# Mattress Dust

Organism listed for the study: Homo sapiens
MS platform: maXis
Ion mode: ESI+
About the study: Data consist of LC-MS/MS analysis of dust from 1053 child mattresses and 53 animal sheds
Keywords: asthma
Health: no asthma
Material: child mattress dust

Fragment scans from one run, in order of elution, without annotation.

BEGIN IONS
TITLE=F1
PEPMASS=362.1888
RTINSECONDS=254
209.0400 32
227.0575 58
263.0732 30
278.0906 27
359.6770 28
362.1913 100
END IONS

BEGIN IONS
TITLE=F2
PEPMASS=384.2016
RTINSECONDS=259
133.0806 12
251.0743 10
381.6944 15
384.2004 100
END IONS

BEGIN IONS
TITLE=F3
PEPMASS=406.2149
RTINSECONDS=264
403.2018 13
403.7024 9
404.2234 11
406.2148 100
END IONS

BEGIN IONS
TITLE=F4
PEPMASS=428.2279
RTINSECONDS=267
133.0875 5
202.1055 10
425.7215 7
426.2181 5
428.2273 100
END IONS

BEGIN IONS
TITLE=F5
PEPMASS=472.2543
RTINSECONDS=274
133.0848 7
177.1133 5
233.0744 6
469.2428 8
469.7426 6
472.2553 100
END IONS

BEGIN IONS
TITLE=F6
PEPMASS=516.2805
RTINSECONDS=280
133.0859 8
144.0764 6
514.2786 5
516.2784 100
END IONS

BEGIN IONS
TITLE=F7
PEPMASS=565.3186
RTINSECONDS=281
523.2715 6
565.3192 100
END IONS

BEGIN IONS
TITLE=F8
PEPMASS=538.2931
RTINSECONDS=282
144.0780 5
166.0864 10
188.0987 4
535.2822 6
536.2816 5
538.2934 100
END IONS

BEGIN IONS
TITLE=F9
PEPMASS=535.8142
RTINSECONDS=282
133.0866 49
144.0780 53
177.1087 100
218.0958 25
END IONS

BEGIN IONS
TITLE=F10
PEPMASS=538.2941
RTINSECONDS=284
133.0870 5
144.0764 14
535.7915 5
536.2673 5
536.2971 5
538.2959 100
END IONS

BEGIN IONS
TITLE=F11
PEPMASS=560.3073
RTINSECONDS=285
144.0770 6
166.0892 5
177.1095 7
557.3012 3
558.3090 3
558.7994 4
560.3050 100
END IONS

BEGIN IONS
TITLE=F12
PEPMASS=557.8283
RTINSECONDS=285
133.0835 100
144.0773 47
166.0838 61
177.1106 39
178.1156 30
188.1034 42
END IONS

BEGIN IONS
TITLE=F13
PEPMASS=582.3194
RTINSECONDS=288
133.0876 4
144.0755 6
177.1068 6
582.3206 100
END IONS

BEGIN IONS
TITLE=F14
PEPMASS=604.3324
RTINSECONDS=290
133.0854 6
144.0778 6
177.1109 3
221.1369 2
601.3264 3
601.8179 4
604.3341 100
END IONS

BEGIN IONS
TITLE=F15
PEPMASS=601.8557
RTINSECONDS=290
133.0857 70
144.0759 76
166.0893 90
177.1104 100
188.1024 42
287.1506 50
END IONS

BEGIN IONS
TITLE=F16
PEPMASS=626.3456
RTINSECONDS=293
133.0850 8
144.0755 5
166.0863 8
188.1064 4
221.1362 4
626.3472 100
END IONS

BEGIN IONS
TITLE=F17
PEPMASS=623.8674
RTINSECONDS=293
133.0846 100
144.0772 91
166.0870 94
177.1134 99
221.1358 43
265.1513 47
622.0430 43
END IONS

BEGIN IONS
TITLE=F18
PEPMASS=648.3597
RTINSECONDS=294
133.0836 5
144.0744 9
166.0897 5
177.1108 8
188.1015 5
221.1355 5
646.8164 4
648.3583 100
END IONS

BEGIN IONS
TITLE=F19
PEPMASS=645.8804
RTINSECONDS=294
133.0846 100
144.0767 97
166.0865 45
177.1106 71
178.1110 33
188.0988 45
232.1299 36
243.1187 32
END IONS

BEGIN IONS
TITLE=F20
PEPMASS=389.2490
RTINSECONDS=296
149.0238 6
387.1928 12
389.2489 100
END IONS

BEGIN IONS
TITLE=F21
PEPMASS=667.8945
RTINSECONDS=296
133.0849 84
144.0767 55
166.0880 100
177.1119 66
265.1582 21
655.3505 21
END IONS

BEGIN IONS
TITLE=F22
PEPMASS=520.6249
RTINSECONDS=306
133.0849 75
144.0744 46
166.0860 39
177.1110 100
188.1027 39
331.1738 35
393.2033 25
463.2495 24
477.2287 64
479.2399 23
END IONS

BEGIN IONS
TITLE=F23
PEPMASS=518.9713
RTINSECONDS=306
102.0694 31
133.0857 89
144.0740 100
152.0600 30
166.0923 31
177.1115 56
188.1008 36
437.2356 36
477.2285 62
479.2443 40
END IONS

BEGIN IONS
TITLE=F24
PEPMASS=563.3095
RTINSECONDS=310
133.0859 82
144.0728 52
166.0896 25
174.0678 24
177.1104 100
188.1023 42
221.1357 36
521.2584 46
END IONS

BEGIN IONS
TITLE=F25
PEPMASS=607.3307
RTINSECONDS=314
124.0787 5
133.0852 5
144.0728 9
166.0912 7
177.1111 11
565.2859 8
607.3274 100
END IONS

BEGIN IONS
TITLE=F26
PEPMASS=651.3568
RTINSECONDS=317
133.0863 6
144.0755 3
188.1030 4
609.2995 5
651.3552 100
END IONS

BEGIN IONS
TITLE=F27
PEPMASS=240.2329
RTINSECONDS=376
95.0861 20
109.1000 21
123.1167 17
128.9840 15
159.0520 32
165.1639 30
183.1727 100
184.1739 15
END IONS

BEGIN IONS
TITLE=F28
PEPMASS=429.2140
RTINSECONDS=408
254.2444 30
298.2686 24
312.2511 4
429.2134 100
END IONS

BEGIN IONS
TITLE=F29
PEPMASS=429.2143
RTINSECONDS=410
133.0644 5
254.2434 42
255.2482 6
298.2672 12
312.2474 6
327.1455 7
401.1845 6
429.2148 100
END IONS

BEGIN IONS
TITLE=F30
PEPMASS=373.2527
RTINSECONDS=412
254.2453 100
255.2479 22
373.2532 11
END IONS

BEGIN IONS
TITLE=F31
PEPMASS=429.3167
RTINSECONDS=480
323.3114 14
324.3170 5
429.3166 100
END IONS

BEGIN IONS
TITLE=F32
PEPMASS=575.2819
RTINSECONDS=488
455.3298 11
495.3266 6
575.2809 100
END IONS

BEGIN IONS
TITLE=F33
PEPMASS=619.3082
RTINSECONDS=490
499.3605 7
500.3558 2
501.3744 2
619.3088 100
END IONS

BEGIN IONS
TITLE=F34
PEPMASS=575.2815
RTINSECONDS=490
133.0852 5
455.3319 6
456.3325 6
495.3321 5
575.2819 100
END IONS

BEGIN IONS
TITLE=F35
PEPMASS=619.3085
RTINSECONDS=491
499.3584 8
500.3639 2
539.3477 1
617.3679 2
619.3099 100
END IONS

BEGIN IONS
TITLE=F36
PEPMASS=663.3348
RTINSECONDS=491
543.3837 5
544.3831 2
561.3951 1
661.3954 1
663.3353 100
END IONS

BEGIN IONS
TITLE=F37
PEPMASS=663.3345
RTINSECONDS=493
177.1090 1
543.3867 5
544.3826 3
563.3983 2
583.3568 1
663.3329 100
END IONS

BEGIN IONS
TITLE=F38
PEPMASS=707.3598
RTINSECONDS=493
587.4079 4
588.4023 2
605.4170 5
606.4259 4
607.4293 2
608.4265 2
707.3588 100
END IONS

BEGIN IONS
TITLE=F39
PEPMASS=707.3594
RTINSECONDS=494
587.4070 3
605.4184 3
606.4235 2
607.4223 6
608.4279 2
707.3597 100
END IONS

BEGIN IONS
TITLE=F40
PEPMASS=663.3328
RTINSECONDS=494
133.0854 3
257.2455 4
543.3833 6
663.3329 100
END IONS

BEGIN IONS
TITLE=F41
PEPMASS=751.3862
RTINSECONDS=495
631.4373 3
649.4348 5
650.4562 5
651.4526 9
751.3848 100
END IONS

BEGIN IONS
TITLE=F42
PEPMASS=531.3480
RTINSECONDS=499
228.2012 4
331.1728 5
531.3471 100
END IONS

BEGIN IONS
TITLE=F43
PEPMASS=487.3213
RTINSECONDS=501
310.3092 11
311.3105 5
354.3346 4
383.1471 6
401.1669 10
485.3456 6
487.3212 100
END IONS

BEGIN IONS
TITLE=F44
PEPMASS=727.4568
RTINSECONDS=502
649.4505 5
727.4574 100
END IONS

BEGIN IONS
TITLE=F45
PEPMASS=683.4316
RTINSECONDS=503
605.4207 3
683.4337 100
END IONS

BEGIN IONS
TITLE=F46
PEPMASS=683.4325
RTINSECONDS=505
419.2204 1
683.4325 100
END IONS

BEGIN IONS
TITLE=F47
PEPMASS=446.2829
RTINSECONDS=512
133.0834 15
144.0764 12
177.1133 8
289.1546 8
443.3286 8
443.7836 8
444.2655 9
446.2811 100
END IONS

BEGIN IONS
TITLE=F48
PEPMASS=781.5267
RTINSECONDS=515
781.5262 100
END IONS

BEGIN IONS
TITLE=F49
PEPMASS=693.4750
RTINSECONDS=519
693.4736 100
693.6098 2
END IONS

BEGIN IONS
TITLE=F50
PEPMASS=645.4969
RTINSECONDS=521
117.0895 24
133.0860 75
134.0903 22
135.1012 23
169.1920 23
177.1087 100
221.1349 36
257.2437 36
459.2814 24
627.4633 39
END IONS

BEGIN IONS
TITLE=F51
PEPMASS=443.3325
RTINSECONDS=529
309.2757 7
310.2798 4
324.3266 5
443.3312 100
END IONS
